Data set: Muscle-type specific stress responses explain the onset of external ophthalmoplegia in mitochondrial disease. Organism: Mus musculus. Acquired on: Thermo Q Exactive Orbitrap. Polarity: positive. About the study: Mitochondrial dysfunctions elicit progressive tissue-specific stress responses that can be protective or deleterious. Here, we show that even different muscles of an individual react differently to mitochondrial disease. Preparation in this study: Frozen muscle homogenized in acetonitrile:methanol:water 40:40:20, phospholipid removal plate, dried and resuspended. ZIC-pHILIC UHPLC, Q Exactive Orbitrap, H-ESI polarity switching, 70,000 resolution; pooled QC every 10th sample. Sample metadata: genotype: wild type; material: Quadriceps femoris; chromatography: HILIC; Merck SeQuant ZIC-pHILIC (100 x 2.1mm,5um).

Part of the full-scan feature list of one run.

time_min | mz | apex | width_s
7.44 | 228.098 | 9.7e6 | 12
7.46 | 205.097 | 2.2e7 | 13
7.46 | 188.071 | 1.5e7 | 13
7.46 | 78.956 | 3.6e6 | 12
7.48 | 138.055 | 9.9e7 | 9
7.48 | 139.050 | 1.7e7 | 9
7.56 | 201.052 | 3.4e6 | 12
7.58 | 58.065 | 4.4e6 | 6
7.60 | 116.107 | 4.7e7 | 6
7.62 | 74.096 | 3.2e6 | 14
7.64 | 78.956 | 3.7e6 | 7
7.73 | 116.107 | 8.3e7 | 15
7.73 | 160.901 | 1.4e7 | 44
7.73 | 117.110 | 5.4e6 | 14
7.73 | 224.113 | 5.1e6 | 19
7.73 | 78.956 | 3.2e6 | 11
7.75 | 58.065 | 9.3e6 | 12
7.75 | 83.060 | 4.3e6 | 15
7.81 | 104.071 | 1.9e7 | 5
7.83 | 83.060 | 3.7e6 | 5
7.85 | 282.049 | 7.5e6 | 14
7.87 | 244.093 | 1.2e7 | 12
7.87 | 96.928 | 3.9e6 | 18
7.89 | 83.060 | 4.8e6 | 8
7.89 | 112.051 | 4.6e6 | 11
7.89 | 74.096 | 3.5e6 | 33
7.95 | 72.081 | 3.9e6 | 5
7.95 | 96.928 | 3.5e6 | 5
8.01 | 94.930 | 2.7e7 | 8
8.01 | 72.081 | 2.0e7 | 4
8.05 | 96.928 | 5.3e6 | 6
8.07 | 118.086 | 1.6e8 | 11
8.07 | 94.930 | 3.6e7 | 7
8.07 | 119.090 | 8.2e6 | 7
8.09 | 72.081 | 3.0e7 | 6
8.11 | 224.113 | 3.0e6 | 12
8.12 | 72.081 | 3.7e7 | 11
8.16 | 130.086 | 1.1e7 | 11
8.16 | 250.051 | 4.6e6 | 76
8.22 | 273.048 | 1.3e7 | 13
8.24 | 96.928 | 4.9e6 | 14
8.34 | 94.930 | 2.8e7 | 6
8.38 | 170.092 | 2.5e7 | 10
8.42 | 160.097 | 2.5e7 | 10
8.42 | 282.120 | 4.1e6 | 12
8.44 | 94.930 | 4.2e7 | 8
8.46 | 96.928 | 7.5e6 | 14
8.46 | 299.171 | 4.8e6 | 12
8.46 | 262.129 | 3.3e6 | 10
8.47 | 70.065 | 2.7e7 | 9
8.47 | 150.089 | 3.9e6 | 12
8.51 | 116.071 | 3.9e8 | 13
8.51 | 70.065 | 2.7e7 | 13
8.51 | 117.074 | 2.3e7 | 5
8.53 | 96.928 | 6.3e6 | 5
8.57 | 94.930 | 6.0e7 | 10
8.57 | 267.137 | 1.2e7 | 10
8.59 | 96.928 | 8.4e6 | 33
8.59 | 83.060 | 4.3e6 | 34
8.59 | 138.919 | 3.1e6 | 48
8.65 | 176.875 | 1.4e8 | 77
8.65 | 178.873 | 3.0e7 | 62
8.67 | 229.155 | 2.2e8 | 10
8.67 | 314.787 | 1.6e7 | 49
8.77 | 94.930 | 5.6e7 | 16
8.77 | 182.081 | 3.7e7 | 9
8.77 | 316.785 | 6.0e6 | 48
8.77 | 476.744 | 5.8e6 | 43
8.77 | 165.055 | 4.7e6 | 9
8.77 | 295.949 | 4.6e6 | 12
8.77 | 136.076 | 3.9e6 | 10
8.77 | 130.159 | 3.6e6 | 17
8.77 | 370.754 | 3.4e6 | 47
8.77 | 143.082 | 3.3e6 | 8
8.77 | 104.071 | 3.1e6 | 15
8.78 | 338.832 | 4.1e6 | 52
8.80 | 234.840 | 5.1e6 | 48
8.80 | 58.065 | 5.1e6 | 5
8.80 | 90.091 | 4.3e6 | 7
8.80 | 438.788 | 3.2e6 | 45
8.82 | 276.832 | 1.2e7 | 51
8.82 | 376.788 | 9.8e6 | 43
8.82 | 59.073 | 3.2e6 | 5
8.84 | 232.842 | 1.6e7 | 51
8.84 | 163.110 | 7.5e6 | 13
8.84 | 160.125 | 5.9e6 | 14
8.84 | 414.744 | 4.2e6 | 40
8.84 | 478.742 | 3.2e6 | 37
8.84 | 538.745 | 3.1e6 | 38
8.84 | 160.123 | 3.0e6 | 12
8.86 | 162.112 | 2.0e9 | 12
8.86 | 278.830 | 3.6e6 | 49
8.86 | 638.701 | 3.0e6 | 37
8.88 | 160.128 | 8.2e6 | 9
8.90 | 200.068 | 3.5e6 | 12
8.92 | 162.119 | 1.3e7 | 13
8.92 | 58.065 | 1.3e7 | 12
8.92 | 161.130 | 4.9e6 | 12
8.92 | 112.896 | 3.3e6 | 5
8.94 | 160.133 | 1.4e9 | 12
8.94 | 162.121 | 8.3e6 | 8
8.94 | 162.123 | 6.0e6 | 8
8.94 | 59.073 | 4.5e6 | 7
8.96 | 58.065 | 1.1e7 | 5
8.96 | 162.118 | 9.8e6 | 14
8.96 | 162.169 | 3.2e6 | 14
9.00 | 146.118 | 7.3e7 | 10
9.00 | 162.107 | 6.8e6 | 5
9.02 | 306.774 | 3.3e6 | 22
9.04 | 350.764 | 3.2e6 | 22
9.06 | 357.213 | 3.1e7 | 14
9.06 | 250.808 | 5.4e6 | 22
9.07 | 94.930 | 5.8e7 | 8
9.07 | 175.108 | 1.4e7 | 9
9.07 | 168.862 | 5.6e6 | 21
9.07 | 118.086 | 5.3e6 | 9
9.07 | 79.990 | 5.1e6 | 19
9.07 | 252.805 | 3.0e6 | 23
9.15 | 262.129 | 2.0e7 | 13
9.15 | 242.795 | 4.4e6 | 15
9.15 | 244.792 | 3.7e6 | 16
9.17 | 385.129 | 4.8e6 | 12
9.17 | 262.758 | 3.1e6 | 10
9.19 | 112.896 | 3.2e7 | 8
9.19 | 114.893 | 1.1e7 | 13
9.19 | 74.096 | 4.8e6 | 22
9.19 | 186.828 | 4.6e6 | 10
9.19 | 188.826 | 3.1e6 | 12
9.19 | 225.116 | 3.0e6 | 12
9.27 | 118.086 | 6.4e6 | 13
9.27 | 96.928 | 5.1e6 | 10
9.31 | 178.873 | 3.1e7 | 15
9.31 | 248.113 | 1.3e7 | 10
9.31 | 232.842 | 1.2e7 | 9
9.31 | 314.787 | 1.1e7 | 8
9.31 | 276.832 | 9.9e6 | 9
9.31 | 96.928 | 7.9e6 | 10
9.31 | 376.788 | 6.4e6 | 9
9.31 | 250.051 | 6.2e6 | 20
9.31 | 234.840 | 3.8e6 | 8
9.31 | 476.744 | 3.6e6 | 8
9.31 | 338.832 | 3.1e6 | 10
9.37 | 354.997 | 1.2e7 | 17
9.37 | 416.997 | 7.6e6 | 17
9.37 | 516.954 | 5.1e6 | 9
9.37 | 241.109 | 3.6e6 | 16
9.37 | 454.953 | 3.6e6 | 20
9.38 | 241.140 | 1.0e7 | 20
9.38 | 176.128 | 3.8e6 | 12
9.40 | 83.060 | 7.3e6 | 16
9.40 | 79.990 | 5.6e6 | 3
9.42 | 317.041 | 5.5e7 | 17
9.44 | 557.163 | 1.9e7 | 12
9.44 | 241.119 | 1.6e7 | 12
9.44 | 595.119 | 1.5e7 | 13
9.44 | 241.113 | 5.5e6 | 13
9.44 | 323.075 | 4.1e6 | 15
9.46 | 279.085 | 1.3e8 | 14
9.46 | 285.119 | 8.9e7 | 10
9.46 | 481.252 | 2.6e7 | 9
9.46 | 519.208 | 2.3e7 | 9
9.48 | 241.129 | 2.0e9 | 16
9.48 | 121.068 | 4.0e8 | 5
9.48 | 212.103 | 5.0e7 | 20
9.48 | 121.570 | 4.4e7 | 5
9.48 | 170.092 | 3.1e7 | 20
9.48 | 242.127 | 2.8e7 | 15
9.48 | 168.113 | 7.7e6 | 16
9.48 | 197.140 | 6.4e6 | 17
9.48 | 141.582 | 6.4e6 | 5
9.48 | 96.068 | 5.8e6 | 13
9.48 | 79.990 | 4.8e6 | 5
9.48 | 224.103 | 4.1e6 | 17
9.48 | 153.066 | 3.3e6 | 12
9.56 | 276.192 | 2.7e7 | 10
9.62 | 120.066 | 4.4e7 | 8
9.62 | 74.060 | 5.3e6 | 7
9.62 | 102.055 | 4.6e6 | 12
9.64 | 233.933 | 4.7e6 | 10
9.64 | 195.977 | 3.5e6 | 10
9.66 | 212.095 | 1.4e7 | 24
9.66 | 276.832 | 7.4e6 | 14
9.67 | 232.842 | 1.0e7 | 14
9.69 | 176.875 | 1.1e8 | 15
9.69 | 314.787 | 9.9e6 | 12
9.69 | 250.051 | 7.2e6 | 16
9.69 | 376.788 | 5.1e6 | 14
9.69 | 316.785 | 3.8e6 | 10
9.71 | 94.930 | 4.1e7 | 13
9.71 | 256.093 | 8.1e6 | 8
9.71 | 96.928 | 5.8e6 | 16
9.77 | 339.846 | 4.5e6 | 6
9.79 | 257.900 | 1.2e7 | 7
9.81 | 296.066 | 5.8e7 | 7
9.81 | 201.934 | 4.3e7 | 7
9.81 | 364.904 | 1.0e7 | 6
9.81 | 132.077 | 4.3e6 | 3
9.83 | 326.948 | 6.4e6 | 7
9.83 | 489.919 | 3.4e6 | 6
9.85 | 258.110 | 4.8e8 | 8
9.85 | 451.963 | 8.6e6 | 7
9.85 | 126.025 | 7.1e6 | 14
9.85 | 576.977 | 3.4e6 | 7
9.87 | 163.978 | 5.9e7 | 12
9.87 | 414.007 | 1.8e7 | 10
9.87 | 288.992 | 3.1e6 | 10
9.89 | 539.022 | 1.5e7 | 10
9.89 | 132.066 | 6.8e6 | 5
9.89 | 664.036 | 4.0e6 | 9
9.89 | 126.017 | 3.7e6 | 6
9.91 | 143.049 | 1.9e7 | 7
9.93 | 133.074 | 1.3e7 | 3
9.95 | 126.022 | 5.8e8 | 15
9.95 | 251.037 | 1.2e8 | 12
9.95 | 376.051 | 3.2e7 | 10
9.95 | 501.066 | 2.3e7 | 9
9.95 | 626.080 | 1.0e7 | 10
9.95 | 167.048 | 9.1e6 | 16
9.95 | 518.092 | 7.5e6 | 10
9.95 | 108.011 | 5.9e6 | 15
9.95 | 393.078 | 5.3e6 | 10
9.95 | 83.060 | 3.1e6 | 26
9.97 | 127.025 | 1.2e7 | 17
9.97 | 127.021 | 5.8e6 | 15
10.00 | 261.144 | 3.3e6 | 8
10.02 | 90.055 | 6.0e7 | 7
10.02 | 507.121 | 1.7e7 | 10
10.02 | 632.135 | 5.2e6 | 7
10.02 | 545.076 | 3.4e6 | 12
10.04 | 133.074 | 5.0e7 | 8
10.04 | 257.091 | 7.4e6 | 13
10.04 | 215.069 | 6.2e6 | 12
10.06 | 132.077 | 4.5e9 | 9
10.08 | 90.055 | 6.7e7 | 7
10.08 | 638.190 | 5.2e6 | 13
10.08 | 264.143 | 5.2e6 | 10
10.10 | 263.146 | 2.9e8 | 12
10.10 | 133.074 | 5.1e7 | 13
10.10 | 513.176 | 1.5e7 | 10
10.10 | 132.084 | 1.3e7 | 22
10.10 | 72.055 | 3.5e6 | 19
10.12 | 519.230 | 1.4e7 | 9
10.12 | 132.036 | 1.1e7 | 12
10.12 | 132.067 | 6.8e6 | 9
10.12 | 132.062 | 6.3e6 | 9
10.12 | 644.245 | 5.6e6 | 8
10.12 | 525.285 | 4.5e6 | 8
10.14 | 133.080 | 2.0e8 | 6
10.14 | 132.071 | 4.1e7 | 19
10.14 | 134.081 | 2.1e7 | 21
10.14 | 132.070 | 1.4e7 | 15
10.16 | 90.055 | 6.2e7 | 10
10.16 | 132.081 | 3.0e7 | 20
10.16 | 114.066 | 1.7e7 | 20
10.16 | 132.085 | 1.0e7 | 14
10.16 | 132.116 | 9.4e6 | 7
10.18 | 132.090 | 4.5e6 | 12
10.18 | 132.064 | 4.1e6 | 17
10.18 | 420.062 | 3.2e6 | 8
10.20 | 132.068 | 9.9e6 | 14
10.20 | 132.037 | 6.6e6 | 9
10.20 | 426.117 | 4.0e6 | 13
10.20 | 132.093 | 3.7e6 | 16
10.20 | 278.146 | 3.4e6 | 6
10.22 | 170.033 | 3.0e7 | 13
10.22 | 132.119 | 5.4e6 | 7
10.22 | 133.083 | 5.2e6 | 7
10.24 | 201.934 | 4.1e6 | 10
10.29 | 147.076 | 1.8e8 | 10
10.29 | 308.091 | 1.2e8 | 9
10.29 | 130.050 | 9.9e7 | 10
10.29 | 346.047 | 2.2e7 | 8
10.29 | 185.032 | 1.6e7 | 8
10.29 | 110.027 | 4.7e6 | 9
10.29 | 222.988 | 4.0e6 | 8
10.31 | 133.061 | 1.0e7 | 8
10.31 | 84.044 | 5.6e6 | 10
10.31 | 88.112 | 3.4e6 | 13
10.33 | 94.930 | 4.2e6 | 9
10.35 | 257.124 | 8.6e6 | 8
10.41 | 146.092 | 1.0e7 | 9
10.41 | 158.154 | 6.6e6 | 28
10.41 | 110.071 | 3.1e6 | 5
10.43 | 265.070 | 4.3e7 | 16
10.43 | 106.086 | 4.0e7 | 7
10.45 | 184.073 | 9.0e7 | 9
10.47 | 148.061 | 6.2e7 | 10
10.47 | 83.060 | 4.2e6 | 24
10.47 | 227.099 | 3.5e6 | 12
10.49 | 198.087 | 1.5e7 | 13
10.49 | 110.071 | 6.8e6 | 9
10.49 | 491.177 | 4.5e6 | 10
10.51 | 227.114 | 1.3e9 | 13
10.51 | 271.104 | 4.9e7 | 12
10.51 | 453.221 | 4.7e7 | 9
10.51 | 210.087 | 3.4e7 | 15
10.51 | 106.086 | 2.7e7 | 10
10.51 | 228.111 | 1.9e7 | 13
10.51 | 181.109 | 1.1e7 | 14
10.51 | 209.104 | 6.1e6 | 13
10.51 | 164.082 | 3.3e6 | 15
10.53 | 110.071 | 5.3e6 | 6
10.55 | 114.061 | 1.0e7 | 10
10.55 | 104.071 | 8.2e6 | 12
10.56 | 216.063 | 3.5e6 | 12
10.60 | 118.086 | 4.0e6 | 37
10.62 | 245.113 | 3.0e6 | 9
10.64 | 106.050 | 2.0e7 | 6
10.66 | 74.097 | 4.1e6 | 27
10.70 | 170.093 | 5.1e6 | 36
10.72 | 156.077 | 4.0e7 | 26
10.72 | 241.130 | 6.2e6 | 19
10.74 | 381.079 | 3.9e6 | 13
10.76 | 76.039 | 3.1e7 | 6
10.76 | 489.115 | 1.8e7 | 10
10.76 | 134.045 | 1.5e7 | 9
10.78 | 218.114 | 1.8e7 | 9
10.80 | 212.095 | 3.5e7 | 33
10.80 | 76.039 | 2.9e7 | 7
10.80 | 83.060 | 3.4e6 | 16
10.82 | 176.103 | 1.9e8 | 6
10.84 | 159.076 | 6.7e7 | 9
10.84 | 173.021 | 1.5e7 | 9
10.84 | 453.138 | 3.6e6 | 10
10.86 | 231.098 | 3.9e6 | 10
10.87 | 74.096 | 5.1e6 | 7
10.93 | 325.043 | 8.5e6 | 9
10.95 | 118.061 | 1.0e7 | 9
10.95 | 168.044 | 6.1e6 | 11
10.95 | 174.149 | 5.6e6 | 16
10.97 | 360.150 | 4.1e7 | 20
10.97 | 325.113 | 3.4e6 | 19
10.99 | 156.077 | 3.1e7 | 13
11.03 | 74.096 | 5.3e6 | 7
11.03 | 118.086 | 3.8e6 | 9
11.03 | 83.060 | 3.8e6 | 9
11.05 | 137.046 | 2.9e7 | 4
11.13 | 97.028 | 4.1e6 | 6
11.17 | 349.054 | 3.3e8 | 15
11.17 | 697.101 | 5.0e7 | 12
11.19 | 137.046 | 1.2e8 | 15
11.19 | 231.027 | 3.1e6 | 15
11.21 | 579.074 | 3.7e6 | 13
11.34 | 324.059 | 3.1e6 | 9
11.40 | 522.203 | 1.2e7 | 20
11.44 | 132.077 | 3.5e7 | 7
11.44 | 74.096 | 5.1e6 | 9
11.44 | 83.060 | 3.3e6 | 35
11.48 | 156.077 | 6.4e6 | 15
11.50 | 132.077 | 5.9e8 | 5
11.50 | 241.129 | 5.5e6 | 5
11.50 | 227.114 | 5.2e6 | 5
11.50 | 162.112 | 4.4e6 | 5
11.56 | 74.096 | 4.7e6 | 11
11.72 | 74.097 | 4.1e6 | 5
11.78 | 132.077 | 9.1e6 | 14
11.78 | 156.077 | 5.6e6 | 14
11.95 | 364.065 | 1.6e7 | 9
11.95 | 205.118 | 3.3e6 | 8
12.09 | 242.642 | 3.4e6 | 12
12.11 | 156.077 | 6.2e6 | 15
12.13 | 305.098 | 8.6e6 | 9
12.15 | 176.164 | 4.7e6 | 6
12.15 | 350.156 | 3.3e6 | 9
12.23 | 74.096 | 7.1e6 | 6
12.25 | 156.077 | 7.0e6 | 31
12.27 | 126.022 | 3.5e7 | 5
12.27 | 74.096 | 1.3e7 | 5
12.27 | 162.112 | 7.4e6 | 5
12.27 | 241.129 | 5.1e6 | 5
12.27 | 118.086 | 4.1e6 | 37
12.27 | 134.080 | 3.5e6 | 5
12.35 | 176.164 | 2.9e7 | 17
12.57 | 212.095 | 3.0e7 | 56
12.59 | 126.103 | 9.3e6 | 20
12.67 | 338.030 | 1.5e7 | 12
12.69 | 74.096 | 6.9e6 | 6
13.00 | 74.096 | 9.7e6 | 5
13.00 | 118.086 | 3.5e6 | 31
13.00 | 156.077 | 3.2e6 | 14
13.00 | 132.077 | 3.0e6 | 14
13.16 | 156.077 | 3.0e6 | 5
13.18 | 74.096 | 8.6e6 | 17
13.28 | 203.150 | 5.1e6 | 16
13.36 | 104.107 | 3.3e6 | 5
13.50 | 74.096 | 1.2e7 | 9
13.52 | 104.107 | 9.7e7 | 6
13.60 | 74.096 | 1.2e7 | 21
13.64 | 62.060 | 4.6e6 | 12
13.66 | 114.066 | 3.8e6 | 173
13.68 | 104.107 | 2.3e8 | 7
13.69 | 62.060 | 4.5e6 | 12
13.71 | 189.160 | 2.8e7 | 11
13.83 | 357.250 | 2.7e7 | 18
13.87 | 179.128 | 1.4e7 | 17
13.91 | 358.253 | 4.8e6 | 18
13.93 | 133.097 | 4.3e6 | 8
14.13 | 74.096 | 7.5e6 | 18
14.41 | 74.096 | 7.3e6 | 7
14.45 | 74.096 | 7.7e6 | 12
